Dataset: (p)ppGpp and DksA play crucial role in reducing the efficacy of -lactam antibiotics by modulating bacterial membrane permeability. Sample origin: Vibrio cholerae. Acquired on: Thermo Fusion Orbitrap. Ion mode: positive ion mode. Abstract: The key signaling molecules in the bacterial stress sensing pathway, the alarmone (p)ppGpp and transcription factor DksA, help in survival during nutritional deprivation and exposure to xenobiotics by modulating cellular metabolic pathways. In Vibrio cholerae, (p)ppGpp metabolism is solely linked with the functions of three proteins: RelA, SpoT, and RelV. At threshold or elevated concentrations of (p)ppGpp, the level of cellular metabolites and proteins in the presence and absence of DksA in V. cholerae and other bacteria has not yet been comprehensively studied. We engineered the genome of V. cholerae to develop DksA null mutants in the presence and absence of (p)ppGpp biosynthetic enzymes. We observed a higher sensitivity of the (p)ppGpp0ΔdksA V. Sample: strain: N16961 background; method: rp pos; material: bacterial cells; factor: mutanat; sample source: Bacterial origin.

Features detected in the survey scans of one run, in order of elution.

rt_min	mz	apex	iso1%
3.41	141.066	4.0e3	-
3.41	217.159	3.8e3	-
3.41	197.116	3.3e3	-
3.44	227.237	1.1e4	-
3.44	129.055	7.4e3	-
3.44	449.122	7.0e3	-
3.44	179.106	4.8e3	-
3.44	187.096	4.4e3	-
3.44	164.979	3.8e3	-
3.44	362.139	3.6e3	-
3.44	251.201	3.2e3	-
3.44	167.069	3.2e3	-
3.47	152.057	2.4e4	-
3.47	259.093	1.1e4	-
3.47	223.160	5.9e3	-
3.47	299.126	5.5e3	-
3.47	428.382	3.6e3	-
3.47	282.051	3.0e3	-
3.50	284.099	2.2e4	-
3.50	306.300	1.4e4	-
3.50	241.954	4.5e3	-
3.50	272.230	3.4e3	-
3.50	203.059	3.4e3	-
3.53	288.203	6.5e3	-
3.53	178.964	5.6e3	-
3.53	229.143	4.0e3	-
3.56	163.148	5.8e3	-
3.56	203.107	5.5e3	-
3.56	282.279	4.7e3	-
3.56	137.030	3.6e3	-
3.56	359.210	2.7e3	-
3.59	139.018	1.8e4	-
3.59	99.117	1.6e4	-
3.59	269.211	1.2e4	-
3.59	462.256	9.4e3	-
3.59	143.070	6.5e3	-
3.59	332.280	6.2e3	-
3.59	265.216	4.8e3	-
3.59	83.049	4.0e3	-
3.59	594.158	3.9e3	-
3.59	145.086	3.5e3	-
3.62	167.107	1.4e4	-
3.62	241.180	4.9e3	-
3.62	297.279	4.0e3	-
3.62	143.997	3.9e3	-
3.62	150.006	3.6e3	-
3.65	304.150	9.0e3	-
3.65	235.154	6.7e3	-
3.65	211.206	6.6e3	-
3.65	307.191	6.1e3	-
3.65	189.164	4.5e3	-
3.65	256.160	4.2e3	-
3.65	150.113	3.7e3	-
3.68	149.096	8.1e3	-
3.68	453.214	5.7e3	-
3.68	129.055	5.7e3	-
3.68	348.160	5.3e3	-
3.68	191.179	4.9e3	-
3.68	102.128	3.8e3	-
3.68	175.112	3.3e3	-
3.68	450.113	2.7e3	-
3.71	380.112	2.5e4	-
3.71	300.084	1.6e4	-
3.71	183.102	9.3e3	-
3.71	680.110	8.4e3	-
3.71	241.205	4.8e3	-
3.71	237.185	4.1e3	-
3.71	236.209	4.1e3	-
3.71	161.117	3.9e3	-
3.71	89.107	3.9e3	-
3.71	195.100	2.7e3	-
3.73	234.097	2.6e4	-
3.73	120.981	1.6e4	-
3.73	169.047	1.6e4	-
3.73	443.167	8.5e3	-
3.73	228.204	3.7e3	-
3.76	256.079	5.7e3	-
3.76	143.082	4.5e3	-
3.76	225.148	3.7e3	-
3.76	251.201	3.6e3	-
3.76	205.012	3.2e3	-
3.79	195.088	1.4e4	-
3.79	183.101	1.1e4	-
3.79	132.066	8.9e3	-
3.79	96.089	4.6e3	-
3.79	252.189	4.1e3	-
3.79	251.237	3.4e3	-
3.82	148.976	3.1e4	-
3.82	297.229	1.5e4	-
3.82	466.113	1.4e4	-
3.82	235.246	7.6e3	-
3.82	118.050	7.1e3	-
3.82	93.013	4.8e3	-
3.82	173.081	4.6e3	-
3.82	187.169	4.4e3	-
3.82	243.196	4.4e3	-
3.82	164.980	3.8e3	-
3.85	346.055	8.7e3	-
3.85	213.149	6.2e3	-
3.85	278.233	4.2e3	-
3.85	241.253	3.4e3	-
3.85	152.017	3.2e3	-
3.88	181.987	1.6e4	-
3.88	131.070	8.6e3	-
3.88	255.196	4.8e3	-
3.88	139.050	4.3e3	-
3.88	205.122	3.6e3	-
3.91	290.171	1.3e4	-
3.91	442.301	4.6e3	-
3.91	320.288	3.2e3	-
3.94	219.134	2.3e4	-
3.94	476.188	9.9e3	-
3.94	147.014	9.2e3	-
3.94	393.083	8.3e3	-
3.94	595.170	7.3e3	-
3.94	136.076	5.4e3	-
3.94	469.099	4.7e3	-
3.94	279.272	3.2e3	-
3.97	189.123	1.2e4	-
3.97	924.154	9.4e3	-
3.97	198.037	5.1e3	-
3.97	179.107	4.4e3	-
4.00	387.122	2.3e4	-
4.00	902.172	2.2e4	25
4.00	577.614	1.1e4	-
4.00	430.089	6.4e3	-
4.00	159.113	5.6e3	-
4.00	321.319	4.5e3	-
4.00	904.148	3.7e3	-
4.03	391.109	2.2e4	-
4.03	405.125	1.1e4	-
4.03	226.159	5.1e3	-
4.03	256.160	4.9e3	-
4.03	242.220	3.8e3	-
4.06	316.187	3.0e4	-
4.06	276.119	9.9e3	-
4.06	227.164	4.6e3	-
4.06	280.097	3.2e3	-
4.09	376.102	3.4e4	-
4.09	334.161	2.1e4	-
4.09	480.128	1.8e4	-
4.09	173.078	1.6e4	-
4.09	151.097	8.7e3	-
4.09	197.115	4.0e3	-
4.09	210.113	3.5e3	-
4.12	165.091	3.2e4	-
4.12	468.102	7.6e3	-
4.12	203.128	3.9e3	-
4.12	316.133	2.8e3	-
4.15	195.123	9.9e3	-
4.15	161.981	8.2e3	-
4.15	306.243	4.9e3	-
4.15	201.112	4.0e3	-
4.15	223.097	4.0e3	-
4.15	250.201	3.6e3	-
4.15	197.117	3.2e3	-
4.15	100.039	3.0e3	-
4.18	455.674	2.8e4	-
4.18	290.171	1.4e4	-
4.18	374.103	6.6e3	-
4.18	163.039	4.9e3	-
4.21	507.636	3.1e4	-
4.21	517.640	1.7e4	-
4.21	562.160	7.6e3	-
4.21	187.097	5.2e3	-
4.24	522.113	1.9e4	-
4.24	227.064	1.1e4	-
4.24	222.113	6.1e3	-
4.24	270.145	6.1e3	-
4.27	375.224	2.0e4	-
4.27	601.662	1.7e4	-
4.27	444.067	9.3e3	-
4.27	159.065	5.2e3	-
4.27	383.168	3.9e3	-
4.30	208.133	1.1e4	-
4.30	183.102	9.4e3	-
4.30	205.082	7.6e3	-
4.30	351.041	7.0e3	-
4.30	117.055	4.8e3	-
4.33	143.107	3.1e4	-
4.33	641.643	2.9e4	-
4.33	652.633	1.2e4	-
4.33	643.611	1.0e4	-
4.35	638.634	2.9e4	-
4.35	635.628	2.7e4	-
4.35	620.648	2.7e4	-
4.35	646.620	1.9e4	26
4.35	455.620	1.7e4	-
4.35	649.625	1.5e4	-
4.35	631.639	1.4e4	55
4.35	635.125	1.3e4	-
4.35	621.150	9.2e3	-
4.35	657.610	8.4e3	-
4.35	357.250	7.3e3	-
4.35	660.615	6.5e3	-
4.38	376.646	1.5e4	-
4.38	183.101	8.6e3	-
4.38	376.172	7.7e3	-
4.41	215.139	2.2e4	-
4.41	673.163	1.6e4	-
4.41	253.202	1.2e4	-
4.41	192.138	7.5e3	-
4.41	195.122	4.6e3	-
4.41	205.122	3.7e3	-
4.41	253.180	3.7e3	-
4.47	586.188	1.9e4	48
4.47	374.630	1.1e4	-
4.47	597.180	9.4e3	-
4.47	225.185	5.9e3	-
4.47	190.071	4.9e3	-
4.50	100.076	2.7e4	-
4.50	348.177	1.5e4	-
4.50	149.060	8.7e3	-
4.50	185.006	3.3e3	-
4.53	403.230	1.6e4	-
4.53	790.105	1.2e4	-
4.53	203.164	5.1e3	-
4.53	150.006	4.3e3	-
4.53	203.143	3.8e3	-
4.56	162.991	2.7e4	-
4.56	286.176	1.3e4	-
4.56	212.053	1.2e4	-
4.56	384.565	9.4e3	-
4.56	411.021	8.8e3	-
4.56	442.301	6.5e3	-
4.56	278.183	4.8e3	-
4.59	159.065	4.8e3	-
4.59	267.232	4.4e3	-
4.62	148.976	2.3e4	-
4.62	470.704	2.3e4	-
4.62	318.202	2.1e4	-
4.62	580.710	9.3e3	-
4.62	452.133	8.5e3	-
4.62	227.938	4.2e3	-
4.65	547.165	1.6e4	-
4.65	225.196	6.5e3	-
4.65	277.249	4.8e3	-
4.65	390.187	4.7e3	-
4.65	91.039	4.1e3	-
4.65	617.198	3.2e3	-
4.65	139.050	3.0e3	-
4.68	404.127	1.3e4	-
4.68	195.123	7.2e3	-
4.68	237.183	4.9e3	-
4.68	280.097	4.0e3	-
4.68	341.266	3.4e3	-
4.71	298.086	4.4e3	-
4.74	82.073	1.2e4	-
4.74	257.136	5.2e3	-
4.74	239.076	4.6e3	-
4.74	143.997	4.2e3	-
4.77	162.991	3.0e4	-
4.77	548.090	2.9e4	49
4.77	209.190	9.4e3	-
4.77	183.101	9.1e3	-
4.77	559.081	8.7e3	-
4.77	283.126	8.4e3	-
4.77	236.209	4.9e3	-
4.80	277.265	9.8e3	-
4.80	133.050	8.5e3	-
4.80	181.002	4.6e3	-
4.80	239.095	3.8e3	-
4.83	260.161	2.5e4	-
4.83	148.976	2.4e4	-
4.83	400.147	7.2e3	-
4.83	159.102	6.1e3	-
4.83	222.149	6.0e3	-
4.83	281.248	5.8e3	-
4.83	320.182	5.4e3	-
4.83	161.096	4.6e3	-
4.83	194.147	3.8e3	-
4.86	250.103	3.4e4	-
4.86	215.066	3.1e4	-
4.86	187.071	2.0e4	-
4.86	271.033	1.6e4	-
4.86	318.166	8.3e3	-
4.86	116.107	5.9e3	-
4.86	81.017	5.0e3	-
4.86	136.076	4.4e3	-
4.86	158.126	3.9e3	-
4.89	175.090	1.9e4	-
4.89	165.127	7.0e3	-
4.89	278.135	6.4e3	-
4.89	394.347	5.7e3	-
4.89	430.089	5.6e3	-
4.92	217.105	2.4e4	-
4.92	195.123	1.7e4	-
4.92	449.122	5.7e3	-
4.92	81.053	5.1e3	-
4.92	123.044	4.5e3	-
4.95	497.116	2.7e4	-
4.95	235.206	2.2e4	-
4.95	189.123	2.0e4	-
4.95	222.113	5.3e3	-
4.95	151.975	5.3e3	-
4.95	376.260	4.6e3	-
4.95	112.076	4.0e3	-
4.95	257.211	3.7e3	-
4.95	207.211	3.2e3	-
4.98	516.663	1.6e4	-
4.98	593.158	9.0e3	-
4.98	203.016	8.4e3	-
4.98	295.090	7.8e3	-
4.98	348.159	6.5e3	-
4.98	216.129	3.7e3	-
5.00	139.075	1.9e4	-
5.00	521.335	1.7e4	-
5.00	247.129	1.1e4	-
5.00	241.954	4.8e3	-
5.00	282.279	4.7e3	-
5.00	85.029	4.6e3	-
5.00	165.164	4.0e3	-
5.00	213.221	4.0e3	-
5.00	205.122	3.7e3	-
5.03	456.046	2.6e4	-
5.03	333.185	1.8e4	-
5.03	109.065	8.0e3	-
5.03	187.097	5.1e3	-
5.03	175.111	4.9e3	-
5.03	267.232	3.5e3	-
5.03	103.006	3.4e3	-
5.06	332.182	3.1e4	-
5.06	300.192	8.2e3	-
5.06	217.107	6.6e3	-
5.06	141.066	4.3e3	-
5.06	140.953	4.3e3	-
5.06	118.094	3.9e3	-
5.06	177.992	3.3e3	-
5.09	162.991	3.1e4	-
5.09	135.023	8.8e3	-
5.09	546.742	8.4e3	-
5.09	203.179	7.4e3	-
5.09	214.090	6.5e3	-
5.09	469.099	5.3e3	-
5.09	185.042	4.3e3	-
5.09	196.003	4.0e3	-
5.09	392.288	4.0e3	-
5.12	241.205	7.0e3	-
5.15	581.759	1.3e4	-
5.15	183.102	8.9e3	-
5.15	259.227	8.2e3	-
5.15	201.112	5.2e3	-
5.15	365.106	3.6e3	-
5.15	231.196	3.2e3	-
5.18	121.008	2.6e4	-
5.18	137.046	1.1e4	-
5.18	146.081	5.9e3	-
5.18	194.147	4.5e3	-
5.18	251.201	4.1e3	-
5.18	211.133	4.1e3	-
5.18	277.249	4.1e3	-
5.18	143.997	3.9e3	-
5.18	195.100	3.5e3	-
5.18	152.969	3.4e3	-
5.18	173.080	3.4e3	-
5.21	405.570	1.3e4	-
5.21	359.211	5.2e3	-
5.21	253.253	5.1e3	-
5.21	315.156	4.9e3	-
5.24	432.026	1.0e4	-
5.24	832.115	7.7e3	-
5.24	252.189	3.7e3	-
5.27	384.599	2.7e4	-
5.27	810.133	2.3e4	41
5.27	774.207	1.4e4	-
5.27	377.118	1.3e4	-
5.27	377.604	1.3e4	-
5.27	768.189	1.2e4	-
5.27	227.237	5.4e3	-
5.27	227.164	4.6e3	-
5.27	239.237	3.2e3	-
5.30	728.227	2.4e4	36
5.30	217.107	6.8e3	-
5.30	345.043	6.5e3	-
5.30	139.050	3.1e3	-
5.33	167.107	1.6e4	-
5.33	169.047	1.5e4	-
5.33	320.288	4.0e3	-
5.33	391.109	3.8e3	-
5.36	173.154	4.7e3	-
5.36	239.076	3.3e3	-
5.39	177.164	9.8e3	-
5.39	332.218	9.7e3	-
5.39	149.997	8.2e3	-
5.39	153.052	7.0e3	-
5.39	116.017	5.8e3	-
5.39	149.096	5.1e3	-
5.39	88.991	4.6e3	-
5.42	201.149	8.4e3	-
5.42	358.197	8.4e3	-
5.42	205.122	5.6e3	-
5.42	563.555	4.8e3	-
5.42	222.113	4.3e3	-
5.42	306.243	4.3e3	-
5.45	181.084	5.9e3	-
5.45	137.030	5.4e3	-
5.45	203.107	4.2e3	-
5.48	231.170	3.2e4	-
5.48	162.991	2.9e4	-
5.48	199.058	2.8e4	-
